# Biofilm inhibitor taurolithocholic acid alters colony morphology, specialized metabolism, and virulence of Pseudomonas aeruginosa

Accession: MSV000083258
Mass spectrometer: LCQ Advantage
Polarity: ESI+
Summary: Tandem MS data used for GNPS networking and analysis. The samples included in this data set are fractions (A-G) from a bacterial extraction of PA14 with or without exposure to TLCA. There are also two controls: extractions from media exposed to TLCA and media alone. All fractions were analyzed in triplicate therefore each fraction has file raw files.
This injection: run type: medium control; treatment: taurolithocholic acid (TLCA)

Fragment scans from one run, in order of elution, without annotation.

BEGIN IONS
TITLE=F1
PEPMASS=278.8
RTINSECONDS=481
110.8 7
148.9 68
163.0 5
166.7 76
186.8 6
204.7 100
206.6 8
216.0 19
217.8 10
236.0 9
249.6 8
263.2 17
279.0 35
END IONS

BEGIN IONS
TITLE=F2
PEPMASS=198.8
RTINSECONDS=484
68.9 17
80.9 4
115.7 11
123.9 6
144.4 22
150.8 6
157.5 8
162.8 45
166.7 100
180.0 6
181.1 8
183.8 15
184.6 6
185.9 9
199.2 10
END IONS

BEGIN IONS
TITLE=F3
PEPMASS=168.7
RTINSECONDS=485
70.8 9
106.9 10
122.8 4
132.9 33
134.6 11
137.2 12
146.3 9
147.0 5
150.1 45
150.9 100
155.0 4
167.0 4
168.6 12
END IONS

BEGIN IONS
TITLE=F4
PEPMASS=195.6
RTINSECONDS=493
88.8 4
110.0 3
134.7 8
144.4 3
151.0 5
162.6 23
163.7 100
164.9 5
167.0 2
176.8 3
180.6 22
181.6 27
187.9 15
END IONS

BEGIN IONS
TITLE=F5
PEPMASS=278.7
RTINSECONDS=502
148.2 14
149.0 38
158.8 8
166.7 17
180.8 12
204.7 100
206.8 22
218.9 23
229.1 22
232.3 19
245.7 28
250.4 13
263.6 17
END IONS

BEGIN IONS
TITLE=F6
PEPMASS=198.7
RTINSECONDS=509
66.8 7
108.9 12
122.0 16
152.9 6
162.6 21
165.4 9
166.5 100
168.6 26
172.8 5
179.9 54
181.0 42
183.6 5
END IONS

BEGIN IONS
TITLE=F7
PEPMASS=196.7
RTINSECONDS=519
133.6 2
163.7 100
164.6 5
165.4 2
178.8 5
180.7 14
181.5 29
182.7 7
END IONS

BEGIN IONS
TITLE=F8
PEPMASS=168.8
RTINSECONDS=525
90.8 8
94.6 3
104.6 17
107.1 10
108.9 7
123.0 26
132.7 27
136.8 10
139.2 9
150.8 100
151.8 7
153.7 6
154.6 7
156.6 4
END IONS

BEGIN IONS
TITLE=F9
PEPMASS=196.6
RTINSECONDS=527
122.6 6
163.6 100
164.7 4
177.1 2
178.9 5
181.4 67
182.3 5
194.9 15
196.8 2
END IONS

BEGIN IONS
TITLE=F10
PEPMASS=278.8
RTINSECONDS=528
124.6 38
148.8 63
149.5 46
166.7 100
204.7 70
222.6 9
246.2 12
249.8 5
264.7 32
265.5 16
END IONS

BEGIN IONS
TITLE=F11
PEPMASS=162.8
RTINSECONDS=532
86.7 15
104.4 11
105.3 6
106.8 100
121.2 18
130.3 49
131.8 15
143.6 14
144.8 33
147.5 19
162.5 12
END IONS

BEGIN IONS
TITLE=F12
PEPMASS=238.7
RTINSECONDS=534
107.2 8
162.8 100
206.5 10
227.4 25
END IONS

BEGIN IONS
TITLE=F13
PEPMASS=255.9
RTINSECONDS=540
123.1 13
145.0 4
188.1 7
210.2 29
219.4 18
237.0 44
238.6 100
240.7 35
246.5 16
248.6 18
END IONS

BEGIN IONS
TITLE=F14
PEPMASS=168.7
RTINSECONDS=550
104.7 12
106.9 8
133.0 5
135.6 15
136.6 10
150.8 100
153.0 9
153.8 13
154.5 39
END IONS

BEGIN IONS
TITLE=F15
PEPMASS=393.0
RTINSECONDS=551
112.1 9
149.0 100
149.9 19
151.0 10
166.8 42
167.6 19
260.5 11
261.3 9
262.1 4
278.6 24
279.7 92
280.8 8
310.9 9
347.0 7
374.9 4
392.7 3
END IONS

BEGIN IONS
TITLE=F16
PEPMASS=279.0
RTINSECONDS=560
106.6 11
149.1 23
162.9 7
166.1 17
180.7 8
203.5 39
204.4 100
214.8 5
233.8 21
237.7 9
242.8 14
246.8 19
250.6 18
260.7 30
267.9 17
276.1 34
279.2 19
END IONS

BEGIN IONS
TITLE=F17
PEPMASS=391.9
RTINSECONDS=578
112.6 3
149.0 100
149.9 13
166.8 34
167.9 3
260.5 18
277.9 2
278.7 58
280.0 4
END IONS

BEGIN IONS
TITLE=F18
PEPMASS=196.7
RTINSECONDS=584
72.7 2
133.7 5
136.7 5
155.7 3
161.3 3
163.7 100
164.8 6
174.2 5
177.5 5
178.8 9
181.1 32
182.1 26
END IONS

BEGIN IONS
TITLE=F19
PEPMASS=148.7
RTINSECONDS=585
72.9 10
75.8 6
85.2 5
116.6 100
121.8 2
130.1 39
130.9 4
134.5 68
END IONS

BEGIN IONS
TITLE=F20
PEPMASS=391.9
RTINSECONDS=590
111.8 2
112.7 2
121.2 2
148.9 100
150.0 4
166.7 36
260.5 9
278.7 46
279.7 6
287.6 3
END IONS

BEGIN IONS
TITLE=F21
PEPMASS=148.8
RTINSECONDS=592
84.9 9
116.6 100
120.9 5
129.9 41
130.8 57
132.9 25
134.4 84
148.4 4
END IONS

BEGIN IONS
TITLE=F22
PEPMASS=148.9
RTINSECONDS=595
89.3 4
115.4 11
116.7 100
120.6 12
134.5 67
148.8 19
END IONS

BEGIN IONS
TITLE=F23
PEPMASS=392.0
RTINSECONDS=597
112.5 4
149.0 100
150.0 3
166.8 50
259.7 5
260.6 18
278.7 73
279.7 6
END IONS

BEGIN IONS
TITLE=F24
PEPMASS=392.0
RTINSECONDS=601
149.0 100
150.1 6
166.7 47
259.5 3
260.4 12
277.1 2
278.7 76
279.7 6
END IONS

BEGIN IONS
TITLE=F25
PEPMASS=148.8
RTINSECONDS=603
116.6 100
120.2 14
120.9 11
129.8 20
130.7 17
134.6 62
148.6 7
END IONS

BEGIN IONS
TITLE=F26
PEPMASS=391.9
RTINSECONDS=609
112.8 2
149.0 100
150.0 3
166.7 55
180.8 3
259.2 5
260.5 10
278.7 84
279.7 5
END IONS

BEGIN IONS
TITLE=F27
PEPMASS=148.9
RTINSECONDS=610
83.7 5
93.1 11
102.7 12
105.0 10
107.6 4
115.9 13
116.6 100
130.2 4
132.7 6
134.5 51
END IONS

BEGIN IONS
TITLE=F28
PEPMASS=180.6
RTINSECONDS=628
72.7 7
104.8 22
122.9 44
127.0 7
134.4 6
148.1 36
148.9 25
161.7 9
162.8 100
165.8 14
166.6 5
168.9 30
END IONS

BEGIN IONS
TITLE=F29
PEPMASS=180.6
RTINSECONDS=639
104.9 27
110.8 3
120.7 19
122.7 21
148.1 13
153.0 12
156.4 5
162.2 16
162.8 100
165.6 4
END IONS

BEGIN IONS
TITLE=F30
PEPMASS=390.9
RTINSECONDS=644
149.0 100
166.7 58
260.5 15
278.7 69
END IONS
